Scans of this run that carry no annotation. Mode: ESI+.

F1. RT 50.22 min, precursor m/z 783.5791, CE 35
[767.6738 0.029, 764.3550 0.125, 751.3214 0.074, 747.9283 0.104, 740.2815 0.054, 738.0124 0.048, 736.7046 0.023, 725.5560 0.070, 724.2029 0.038, 723.3467 0.148, 684.7645 0.036, 642.7818 0.065, 611.3015 0.085, 584.6127 0.028, 522.7738 0.047, 521.4089 0.160, 520.3751 0.563, 503.4089 0.152, 502.4683 1.000, 500.4498 0.021, 486.9009 0.032, 467.8493 0.049, 443.2609 0.027, 441.2997 0.041, 378.4224 0.097, 366.1425 0.050, 258.1546 0.028, 249.0611 0.042]

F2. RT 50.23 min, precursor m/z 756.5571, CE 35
[737.2170 0.073, 735.5579 0.113, 733.3207 0.175, 719.3642 0.125, 712.7642 0.117, 711.5978 0.126, 710.4894 0.507, 697.4919 0.177, 647.2366 0.094, 633.3594 0.169, 627.0616 0.160, 615.2869 0.118, 599.1455 0.329, 589.5596 0.066, 573.4550 0.181, 569.5043 0.091, 545.4540 0.591, 534.4596 0.076, 530.9493 0.119, 502.2805 0.062, 500.4120 0.566, 496.4669 0.466, 491.6000 0.088, 478.3224 1.000, 457.3151 0.163, 429.2145 0.108, 392.2385 0.151, 319.3435 0.169]

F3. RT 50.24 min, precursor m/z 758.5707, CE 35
[742.2230 0.158, 740.7558 0.186, 722.3322 0.225, 715.7028 0.210, 711.3668 0.282, 705.9573 0.137, 700.8569 0.175, 684.2396 0.061, 681.2564 0.123, 665.5009 0.413, 646.6075 0.300, 625.9579 0.277, 617.6750 0.230, 600.3930 0.076, 575.3289 0.660, 553.4958 0.334, 520.3611 0.485, 502.3466 0.339, 501.3529 0.111, 496.2180 1.000, 479.2591 0.066, 478.3117 0.874, 473.4976 0.205, 384.3829 0.086, 325.3362 0.159, 299.2735 0.263, 289.2320 0.118, 267.0162 0.056]

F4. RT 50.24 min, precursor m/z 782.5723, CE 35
[764.3386 0.285, 760.9706 0.192, 759.9637 0.149, 739.3293 0.062, 723.5681 0.033, 722.5567 0.060, 672.0886 0.050, 654.8841 0.039, 653.2549 0.033, 642.4975 0.030, 641.4166 0.141, 599.1888 0.083, 598.4116 0.031, 574.4457 0.059, 567.0235 0.084, 560.3495 0.098, 541.3230 0.040, 529.0249 0.053, 526.9670 0.044, 520.4833 0.314, 513.3904 0.044, 503.1276 0.029, 502.3223 1.000, 476.2065 0.066, 443.2867 0.033, 429.1078 0.099, 406.1218 0.103, 365.2508 0.023]

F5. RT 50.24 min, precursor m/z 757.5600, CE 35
[747.5113 0.070, 738.9164 0.130, 728.5829 0.114, 725.4494 0.129, 712.0193 0.114, 684.8698 0.064, 659.2510 0.053, 628.5778 0.111, 615.5294 0.083, 607.8006 0.158, 606.8399 0.301, 603.4689 0.115, 601.5817 0.065, 595.5091 0.100, 594.4929 0.109, 575.4912 0.101, 573.4155 0.102, 571.5389 0.103, 518.7394 0.155, 517.1405 0.083, 501.2958 0.431, 500.3164 1.000, 497.1926 0.154, 496.1965 0.931, 479.4255 0.323, 478.5251 0.291, 461.5461 0.055, 422.1980 0.074]

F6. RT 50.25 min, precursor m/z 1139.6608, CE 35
[1122.5991 0.043, 1121.6300 0.406, 1111.6250 0.030, 1082.5364 0.131, 1081.5530 1.000, 1053.5654 0.043, 1010.5134 0.042]

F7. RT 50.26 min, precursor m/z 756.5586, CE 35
[739.4067 0.225, 731.9778 0.178, 722.9930 0.096, 707.1523 0.038, 605.9958 0.248, 600.4504 0.080, 590.3530 0.070, 576.5950 0.025, 575.7224 0.077, 573.5152 0.240, 559.4044 0.276, 503.2374 0.267, 500.3664 1.000, 496.3934 0.720, 479.9851 0.101, 478.4307 0.363, 366.0526 0.089]

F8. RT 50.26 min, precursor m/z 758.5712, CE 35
[752.9147 0.156, 742.0175 0.229, 740.7485 0.085, 739.7862 0.154, 697.0518 0.119, 671.2261 0.070, 643.1442 0.154, 617.4538 0.696, 597.0447 0.263, 575.4073 0.561, 560.5728 0.103, 553.9929 0.117, 546.6181 0.101, 520.2434 0.092, 519.2884 0.144, 502.5024 0.598, 501.5003 0.106, 498.3801 0.178, 497.3671 0.245, 496.4698 0.985, 491.4838 0.057, 480.3112 0.222, 478.3613 1.000, 476.2709 0.271, 443.2435 0.187, 371.0596 0.091, 352.7185 0.062, 254.2155 0.151]

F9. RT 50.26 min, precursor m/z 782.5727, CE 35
[764.4432 0.435, 763.3249 0.064, 750.0761 0.048, 723.1157 0.118, 722.4611 0.463, 705.4720 0.190, 641.5319 0.323, 613.6398 0.041, 599.4774 0.122, 598.3201 0.138, 584.9620 0.145, 530.2852 0.307, 525.5927 0.065, 520.1501 0.582, 518.2209 0.034, 504.7515 0.027, 502.4105 1.000, 500.4827 0.266, 490.2772 0.134, 488.1216 0.052, 478.3442 0.058, 466.2434 0.022, 465.2654 0.198, 414.9573 0.103, 378.3015 0.029, 311.3470 0.025, 281.3401 0.059, 249.1222 0.022]

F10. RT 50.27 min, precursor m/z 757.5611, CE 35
[741.0027 0.222, 734.8850 0.072, 712.3232 0.066, 710.8498 0.078, 697.4759 0.080, 685.4765 0.103, 678.6016 0.057, 651.2175 0.056, 605.4606 0.225, 595.3832 0.126, 594.0894 0.217, 575.7213 0.122, 573.3904 0.385, 572.7793 0.057, 544.3983 0.080, 518.2585 0.234, 507.1574 0.133, 503.2299 0.072, 502.3777 0.248, 501.5026 0.434, 500.4301 0.804, 497.4338 0.143, 496.2886 0.927, 479.5035 0.180, 478.1420 1.000, 437.1335 0.128, 419.7052 0.049, 337.7394 0.108]

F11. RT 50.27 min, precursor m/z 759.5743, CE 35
[743.2900 0.262, 742.1397 0.053, 741.2725 0.351, 740.2653 0.095, 682.1402 0.086, 672.3997 0.089, 661.6255 0.117, 625.3685 0.069, 585.7522 0.109, 576.5666 0.134, 575.4569 0.050, 520.5297 0.195, 508.4754 0.358, 502.3912 1.000, 497.4388 0.374, 496.3906 0.847, 478.3470 0.856, 474.5743 0.044, 447.5323 0.025, 393.7932 0.137, 342.2108 0.336, 282.2073 0.098]

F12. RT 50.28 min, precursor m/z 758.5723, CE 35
[741.9424 0.251, 740.6567 0.102, 739.7171 0.178, 723.0532 0.081, 670.8983 0.051, 658.3797 0.040, 657.2440 0.046, 642.5854 0.078, 617.3609 0.362, 609.1243 0.097, 595.9855 0.051, 576.3674 0.061, 575.6353 0.366, 519.1110 0.084, 502.5674 0.467, 501.3669 0.198, 500.2199 0.097, 498.4796 0.121, 496.3907 1.000, 485.1685 0.062, 478.3083 0.352, 443.2936 0.062, 429.4959 0.156, 414.7711 0.068, 384.1459 0.059, 348.9658 0.080, 324.8861 0.144]

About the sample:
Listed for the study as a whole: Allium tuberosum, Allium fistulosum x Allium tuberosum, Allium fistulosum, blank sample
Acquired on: LTQ-FT (Thermo Fisher Scientific)
Sample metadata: tissue: leaf; organism: Allium fistulosum x Allium tuberosum; cultivar: Nakamidori
Project: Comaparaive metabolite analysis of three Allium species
